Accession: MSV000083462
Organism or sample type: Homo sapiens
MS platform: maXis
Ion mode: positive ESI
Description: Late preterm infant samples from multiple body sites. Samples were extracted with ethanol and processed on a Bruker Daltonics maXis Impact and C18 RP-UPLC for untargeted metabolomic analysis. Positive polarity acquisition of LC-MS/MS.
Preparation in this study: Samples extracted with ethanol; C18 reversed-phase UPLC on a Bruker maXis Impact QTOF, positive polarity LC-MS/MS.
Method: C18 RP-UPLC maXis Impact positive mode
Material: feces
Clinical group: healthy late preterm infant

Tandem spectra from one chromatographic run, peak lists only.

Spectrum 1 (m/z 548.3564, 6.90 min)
184.0680 100
548.3568 31
133.0824 25
104.1030 21
121.0607 19
89.0560 18
177.1077 13
247.1987 12
149.0558 9
451.2190 8
407.1928 7
165.0864 7
124.0764 6
102.0627 6

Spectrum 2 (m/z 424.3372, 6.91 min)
424.3375 100
85.0263 98
144.0995 20
337.2028 12
109.0981 8
355.2094 6
180.9872 6
147.1154 5
107.0841 5
81.0681 4
86.0302 4
165.0897 4
95.0842 4
123.1155 4

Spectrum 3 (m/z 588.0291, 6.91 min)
133.0840 100
89.0574 65
121.0625 55
177.1106 46
247.2037 40
102.0651 30
124.0787 26
451.2251 26
291.2284 23
165.0895 23
407.1976 20
495.2491 16
147.0780 16
146.0924 14

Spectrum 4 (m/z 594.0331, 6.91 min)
133.0839 100
89.0575 62
121.0625 50
177.1108 50
247.2035 47
451.2246 29
144.0749 28
407.1992 23
102.0656 22
291.2283 21
124.0782 21
495.2507 21
165.0893 21
166.0896 16

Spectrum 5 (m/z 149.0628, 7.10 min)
105.0365 100
95.0501 46
149.0614 25
77.0382 22
106.0375 8

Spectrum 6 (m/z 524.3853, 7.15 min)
184.0786 100
104.1088 25
524.3853 23
185.0820 6
125.0025 6
86.0973 5
341.3153 5
506.3737 4
258.1177 3

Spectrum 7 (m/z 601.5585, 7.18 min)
283.2729 100
265.2617 73
247.2504 41
284.2763 20
266.2651 15
153.1322 12
139.1159 11
149.1369 11
167.1484 10
181.1647 10
135.1207 10
163.1532 10
195.1809 8
248.2538 8

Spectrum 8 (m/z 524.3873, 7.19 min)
184.0793 100
104.1092 25
524.3873 24
185.0823 6
125.0031 5
506.3757 4
341.3156 4
86.0979 4
258.1184 3

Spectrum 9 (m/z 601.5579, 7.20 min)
283.2726 100
265.2614 78
247.2503 43
284.2764 20
266.2650 15
153.1320 14
139.1156 12
167.1484 12
149.1368 12
163.1533 10
181.1643 10
135.1204 10
177.1693 9
195.1807 9

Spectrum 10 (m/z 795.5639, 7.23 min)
795.5648 100
793.5479 3
133.0897 1
793.9975 1
177.1183 1
792.6157 1
89.0606 1

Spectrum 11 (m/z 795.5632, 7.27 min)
795.5630 100
793.5468 1
133.0891 1
792.6105 1
177.1166 1

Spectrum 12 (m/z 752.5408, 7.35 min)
751.5372 100
752.5408 39
